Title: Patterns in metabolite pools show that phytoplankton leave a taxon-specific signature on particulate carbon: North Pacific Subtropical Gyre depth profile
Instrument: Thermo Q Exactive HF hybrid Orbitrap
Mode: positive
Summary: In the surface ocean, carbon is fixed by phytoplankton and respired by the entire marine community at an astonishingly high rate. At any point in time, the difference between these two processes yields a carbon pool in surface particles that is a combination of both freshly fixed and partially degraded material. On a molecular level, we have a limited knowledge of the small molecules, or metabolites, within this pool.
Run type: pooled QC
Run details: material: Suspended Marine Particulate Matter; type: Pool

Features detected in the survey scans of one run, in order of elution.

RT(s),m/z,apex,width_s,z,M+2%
51,260.161,6.4e4,3,-,-
51,248.961,5.8e4,1,-,-
51,282.928,5.6e4,2,-,-
51,234.998,4.6e4,1,-,-
51,379.148,3.9e4,2,-,-
51,256.031,3.8e4,2,-,-
51,107.061,3.8e4,4,-,-
51,300.036,3.5e4,1,-,-
51,185.140,3.2e4,3,-,-
51,96.056,2.5e4,4,-,-
51,142.098,2.6e5,6,-,-
51,119.082,2.6e5,7,-,-
51,109.077,2.5e5,7,-,-
51,184.980,2.1e5,2,-,-
51,200.041,1.3e5,2,-,-
51,223.057,1.2e5,1,-,-
51,198.008,1.1e5,1,-,-
51,162.998,1.1e5,2,-,-
51,139.098,1.1e5,7,-,-
51,125.071,1.0e5,8,-,-
51,150.103,9.4e4,6,-,-
51,187.009,7.3e4,2,-,-
51,242.939,6.8e4,1,-,-
51,156.077,6.7e4,7,-,-
51,228.035,6.3e4,1,-,-
51,308.954,5.7e4,1,-,-
51,168.102,5.7e4,7,-,-
51,183.124,4.9e4,5,-,-
51,181.109,4.2e4,3,-,-
51,284.925,3.9e4,1,-,-
51,146.129,3.6e4,2,-,-
51,244.024,3.1e4,3,-,-
51,163.098,3.0e4,2,-,-
51,152.082,3.0e4,1,-,-
51,141.114,2.9e4,2,-,-
51,122.072,1.6e5,8,-,-
51,239.034,1.0e5,31,-,-
51,116.082,9.1e4,8,-,-
51,169.145,7.0e4,6,-,-
51,168.088,5.9e4,2,-,-
51,180.575,4.3e4,2,-,-
51,183.035,4.2e4,3,-,-
52,202.997,1.3e5,25,-,-
52,177.132,4.1e4,2,-,-
52,144.605,5.9e4,2,-,-
52,169.564,4.8e4,21,-,-
52,207.069,3.6e4,2,-,-
52,298.042,2.5e4,3,-,-
52,120.056,2.3e4,1,-,-
52,195.088,8.0e4,9,-,-
52,169.066,4.4e4,2,-,-
52,118.972,3.6e4,9,-,-
52,185.154,3.5e4,46,-,-
53,150.078,1.1e5,2,-,-
53,161.096,4.7e4,66,-,-
53,214.115,4.4e4,16,-,-
53,107.086,3.6e4,65,-,-
53,270.929,3.1e4,2,-,-
53,187.987,2.7e4,1,-,-
53,195.138,2.6e4,2,-,-
53,169.123,2.6e4,2,-,-
53,123.081,2.5e4,2,-,-
53,271.227,2.3e4,2,-,-
53,151.076,2.1e4,2,-,-
53,159.031,1.8e5,16,-,-
53,268.079,1.4e5,2,-,-
53,195.025,1.4e5,7,-,-
53,156.949,1.4e5,7,-,-
53,199.170,7.7e4,87,-,-
53,218.139,5.4e4,3,-,-
53,125.096,4.9e4,76,-,-
53,211.003,4.7e4,8,-,-
53,167.107,4.1e4,163,-,-
53,300.075,4.1e4,9,-,-
53,148.028,3.7e4,21,-,-
53,134.967,3.5e4,3,-,-
53,135.081,2.9e4,3,-,-
53,149.060,2.6e4,2,-,-
54,190.144,2.7e5,1,-,-
54,219.048,1.8e5,6,-,-
54,172.133,1.6e5,2,-,-
54,154.077,1.5e5,1,-,-
54,217.089,1.5e5,15,-,-
54,216.096,1.2e5,12,-,-
54,189.074,1.1e5,2,-,-
54,250.080,1.1e5,1,-,-
54,216.094,1.0e5,11,-,-
54,172.088,8.7e4,1,-,-
54,101.060,6.0e4,11,-,-
54,251.653,5.8e4,2,-,-
54,269.161,5.6e4,1,-,-
54,105.004,5.5e4,6,-,-
54,172.009,4.9e4,2,-,-
54,144.138,3.3e4,3,-,-
54,371.102,3.2e4,3,-,-
54,196.097,2.8e4,1,-,-
54,152.017,2.7e4,8,-,-
54,135.117,2.7e4,2,-,-
54,332.076,3.0e5,1,-,-
54,133.099,2.0e5,2,-,-
54,370.053,1.5e5,1,-,-
54,244.130,1.0e5,1,-,-
54,208.635,6.8e4,2,-,-
54,212.129,6.3e4,1,-,-
54,613.160,6.3e4,1,-,-
54,354.058,6.1e4,1,-,-
54,245.155,5.0e4,2,-,-
54,123.117,3.6e4,28,-,-
54,125.060,3.4e4,10,-,-
54,204.079,2.9e5,1,-,-
54,182.068,2.9e5,1,-,-
54,130.050,2.8e5,1,-,-
54,110.061,2.8e5,2,-,-
54,242.150,2.4e5,2,-,-
54,183.077,2.4e5,1,-,-
54,259.129,1.7e5,1,-,-
54,345.046,1.4e5,1,-,-
54,126.067,1.2e5,2,-,-
54,180.136,1.2e5,2,-,-
54,182.118,1.2e5,2,-,-
54,260.197,1.1e5,2,-,-
54,184.133,1.1e5,2,-,-
54,206.076,7.9e4,1,-,-
54,188.121,5.0e4,2,-,-
54,209.127,4.6e4,2,-,-
54,195.129,4.5e4,2,-,-
54,230.150,4.5e4,2,-,-
54,97.029,3.6e4,3,-,-
54,141.055,3.5e4,3,-,-
55,258.145,3.3e5,1,-,-
55,329.135,2.3e5,2,-,-
55,221.085,1.1e5,2,-,-
55,204.160,9.2e4,1,-,-
55,180.124,9.1e4,2,-,-
55,222.656,8.9e4,4,-,-
55,137.059,8.4e4,3,-,-
55,127.033,8.1e4,1,-,-
55,129.091,3.5e4,3,-,-
55,276.156,2.7e4,1,-,-
55,288.203,2.6e5,3,1,-
55,200.121,5.4e4,2,-,-
55,116.053,3.9e4,4,-,-
55,347.193,3.2e4,1,-,-
55,142.054,3.1e4,19,-,-
55,184.900,3.0e4,5,-,-
55,156.014,2.8e4,9,-,-
55,153.041,3.2e5,2,-,-
55,325.089,2.9e5,2,-,-
55,135.030,1.9e5,2,-,-
55,186.055,1.4e5,2,-,-
55,189.005,1.4e5,2,-,-
55,154.072,1.2e5,1,-,-
55,204.066,9.9e4,2,-,-
55,227.082,9.7e4,2,-,-
55,110.035,8.6e4,1,-,-
55,202.033,8.2e4,2,-,-
55,191.034,6.7e4,2,-,-
55,198.063,6.3e4,1,-,-
55,129.988,3.8e4,9,-,-
55,159.560,3.8e4,4,-,-
55,111.117,3.7e4,54,-,-
55,186.124,3.4e4,2,-,-
55,290.171,2.7e4,3,-,-
56,151.097,2.6e5,2,-,-
56,143.004,2.4e5,14,-,-
56,220.032,2.0e5,2,-,-
56,190.013,1.9e5,2,-,-
56,260.161,1.4e5,2,-,-
56,196.155,1.3e5,2,-,-
56,236.009,1.0e5,1,-,-
56,113.035,9.4e4,2,-,-
56,278.037,8.8e4,1,-,-
56,175.036,6.0e4,1,-,-
56,151.049,5.8e4,1,-,-
56,184.980,5.5e4,2,-,-
56,189.053,5.2e4,1,-,-
56,246.964,4.2e4,1,-,-
56,166.046,3.8e4,19,-,-
56,147.031,3.7e4,18,-,-
56,162.998,3.6e4,1,-,-
56,120.056,2.8e4,8,-,-
56,170.047,2.6e4,2,-,-
56,168.565,3.0e5,34,2,-
56,224.078,9.3e4,1,-,-
56,261.145,5.7e4,3,-,-
56,165.068,5.7e4,16,-,-
56,213.078,3.4e4,26,-,-
56,185.041,3.1e4,8,-,-
56,198.965,3.0e4,8,-,-
56,121.102,2.5e4,7,-,-
56,252.163,7.8e4,2,-,-
56,187.059,6.4e4,4,-,-
56,194.041,6.0e4,15,-,-
56,208.100,5.7e4,1,-,-
56,180.575,5.5e4,7,-,-
56,94.046,5.1e4,16,-,-
56,198.149,4.7e4,2,-,-
56,171.025,4.2e4,26,-,-
56,317.182,4.1e4,5,-,-
56,186.149,3.8e4,1,-,-
56,183.945,3.7e4,12,-,-
56,236.824,3.5e4,8,-,-
56,154.036,3.4e4,9,-,-
56,172.170,2.9e4,2,-,-
56,201.073,2.8e4,3,-,-
57,182.033,2.6e5,14,1,-
57,256.176,1.0e5,2,-,-
57,310.176,5.3e4,2,-,-
57,249.074,3.9e4,2,-,-
57,262.933,3.6e4,13,-,-
57,208.891,3.4e4,6,-,-
57,248.953,3.0e4,5,-,-
57,354.738,2.3e4,2,-,-
57,438.160,1.8e5,2,-,-
57,240.109,1.3e5,3,-,-
57,175.097,8.0e4,2,-,-
57,238.165,5.0e4,1,-,-
57,260.936,4.7e4,11,-,-
57,248.807,2.5e4,3,-,-
57,414.163,2.8e5,2,-,-
57,238.094,2.7e5,2,-,-
57,450.139,2.3e5,2,-,-
57,448.168,7.9e4,2,-,-
57,166.065,6.8e4,16,-,-
57,452.136,5.9e4,2,-,-
57,336.860,4.0e4,3,-,-
57,496.087,3.6e4,1,-,-
57,218.569,3.2e4,1,-,-
57,472.121,2.9e4,1,-,-
57,217.894,2.8e4,2,-,-
57,96.922,2.7e4,8,-,-
57,298.042,2.6e4,8,-,-
57,142.010,2.3e4,3,-,-
58,436.145,1.4e5,2,-,-
58,184.030,1.1e5,14,-,-
58,199.058,4.8e4,7,-,-
58,180.574,3.7e4,7,-,-
58,339.178,3.4e4,1,-,-
58,155.992,3.3e4,14,-,-
58,129.091,2.3e4,3,-,-
58,203.139,1.2e5,6,-,-
58,236.149,5.7e4,2,-,-
58,228.080,5.5e4,2,-,-
58,175.913,2.2e4,6,-,-
58,255.988,3.3e4,3,-,-
58,241.217,2.5e4,2,-,-
58,200.963,2.4e4,7,-,-
59,119.050,2.6e5,2,-,-
59,91.055,2.3e5,2,-,-
59,147.044,2.0e5,2,-,-
59,226.045,9.8e4,2,-,-
59,250.056,6.8e4,2,-,-
59,198.063,3.7e4,1,-,-
59,134.064,2.6e4,5,-,-
59,231.084,1.5e5,2,-,-
59,247.129,1.2e5,3,-,-
59,160.982,5.0e4,2,-,-
59,177.051,4.7e4,3,-,-
59,121.065,4.4e4,3,-,-
59,90.948,4.4e4,143,-,-
59,107.050,3.6e4,3,-,-
59,169.067,3.3e4,3,-,-
59,213.284,2.7e4,5,-,-
59,93.070,2.5e4,4,-,-
59,99.075,2.4e4,4,-,-
59,159.969,1.8e5,146,-,-
59,185.165,5.4e4,1,-,-
59,244.024,3.5e4,14,-,-
59,274.188,3.0e4,1,-,-
59,161.056,2.4e4,3,-,-
59,347.193,2.3e4,3,-,-
60,218.139,3.1e5,2,1,-
60,194.140,9.6e4,3,-,-
60,161.598,6.0e4,2,-,-
60,217.155,3.0e4,2,-,-
60,180.990,2.9e4,20,-,-
60,338.183,7.4e4,2,-,-
60,151.938,6.3e4,15,-,-
60,213.983,4.7e4,13,-,-
60,169.085,4.6e4,3,-,-
60,379.148,4.3e4,3,-,-
60,190.848,3.0e4,12,-,-
60,151.098,2.7e4,4,-,-
60,181.122,2.5e4,2,-,-
60,331.198,2.4e4,4,-,-
60,174.954,1.5e5,15,-,-
60,177.055,2.4e4,13,-,-
61,285.145,2.1e5,2,2,-
61,183.598,6.5e4,1,-,-
61,133.927,5.1e4,16,-,-
61,380.696,3.7e4,2,-,-
61,216.095,9.4e4,9,-,-
61,93.045,6.8e4,2,-,-
61,175.079,6.3e4,2,-,-
61,182.590,4.9e4,2,-,-
61,137.108,2.8e4,4,-,-
61,213.185,2.7e4,5,-,-
61,96.069,2.5e4,2,-,-
61,131.974,3.2e5,199,-,-
61,282.095,3.8e4,1,-,-
61,261.145,3.4e4,2,-,-
61,154.036,3.0e4,15,-,-
61,173.960,2.2e4,2,-,-
62,160.108,1.6e5,2,-,-
62,100.113,1.5e5,2,-,-
62,206.121,8.1e4,2,-,-
62,147.048,2.9e4,2,-,-
62,178.109,2.4e4,2,-,-
62,291.070,2.6e5,2,1,-
62,158.118,1.8e5,3,-,-
62,222.116,1.4e5,3,-,-
62,269.088,1.0e5,2,-,-
62,141.047,6.0e4,2,-,-
62,176.103,2.2e4,2,-,-
63,187.144,9.6e4,3,-,-
63,269.102,8.8e4,2,-,-
63,290.086,8.1e4,2,-,-
63,260.197,6.3e4,4,-,-
63,196.046,5.3e4,4,-,-
63,171.138,4.0e4,65,-,-
63,169.067,3.6e4,2,-,-
63,270.120,2.9e4,1,-,-
63,111.969,9.3e4,23,-,-
63,180.575,5.0e4,8,-,-
63,170.961,3.7e4,13,-,-
63,264.047,3.2e4,21,-,-
63,125.045,3.1e4,3,-,-
63,135.081,2.9e4,3,-,-
63,171.101,2.3e4,4,-,-
63,153.041,2.4e5,2,-,-
63,124.076,8.4e4,2,-,-
63,416.178,5.1e4,1,-,-
63,114.965,4.5e4,13,-,-
63,209.154,3.7e4,56,-,-
64,392.288,1.8e5,202,1,-
64,149.941,1.7e5,18,-,-
64,254.160,5.5e4,4,-,-
64,127.112,3.8e4,45,-,-
64,283.263,3.8e4,159,-,-
64,187.094,3.8e4,2,-,-
64,129.091,2.8e4,73,-,-
64,399.347,2.7e4,3,-,-
64,249.095,3.0e5,2,1,-
64,177.112,2.2e5,2,-,-
64,233.100,1.9e5,2,-,-
64,201.073,1.7e5,2,-,-
64,301.140,1.6e5,3,-,-
64,109.050,1.5e5,2,-,-
64,238.165,1.3e5,2,-,-
64,201.131,1.2e5,2,-,-
64,137.552,1.0e5,2,-,-
64,256.116,1.0e5,2,-,-
64,212.150,9.5e4,2,-,-
64,126.044,9.2e4,2,-,-
64,129.563,9.2e4,2,-,-
64,219.134,9.0e4,8,-,-
64,261.095,8.6e4,2,-,-
64,216.282,7.9e4,2,-,-
64,217.932,7.5e4,2,-,-
64,118.055,7.4e4,2,-,-
64,279.075,6.6e4,2,-,-
64,263.098,6.1e4,2,-,-
64,209.102,6.0e4,3,-,-
64,272.171,5.8e4,2,-,-
64,235.170,5.6e4,58,-,-
64,235.077,5.1e4,1,-,-
64,146.129,4.6e4,156,-,-
64,161.092,4.3e4,12,-,-
64,218.975,4.1e4,20,-,-
64,185.024,4.1e4,4,-,-
64,139.112,3.9e4,165,-,-
64,236.149,3.5e4,3,-,-
64,354.089,3.2e4,17,-,-
64,361.208,3.1e4,3,-,-
64,110.522,3.0e4,7,-,-
64,206.140,2.8e4,4,-,-
64,114.972,2.8e4,55,-,-
64,331.073,2.5e4,5,-,-
64,131.930,1.5e5,16,-,-
64,184.047,6.8e4,2,-,-
64,249.185,5.1e4,68,-,-
64,284.171,5.0e4,2,-,-
64,155.994,4.5e4,12,-,-
64,167.044,3.6e4,1,-,-
64,213.284,3.1e4,2,-,-
64,126.055,2.6e4,3,-,-
64,125.108,2.4e4,10,-,-
64,113.097,2.4e4,8,-,-
64,143.101,2.2e4,8,-,-
64,110.080,2.1e4,4,-,-
65,257.186,1.4e5,3,-,-
65,151.097,1.1e5,3,-,-
65,246.145,4.2e4,8,-,-
65,208.040,3.9e4,12,-,-
65,90.526,3.9e4,17,-,-
65,175.097,3.4e4,3,-,-
65,213.185,3.2e4,41,-,-
65,172.170,3.0e4,7,-,-
65,137.988,2.8e4,13,-,-
65,197.154,2.5e4,165,-,-
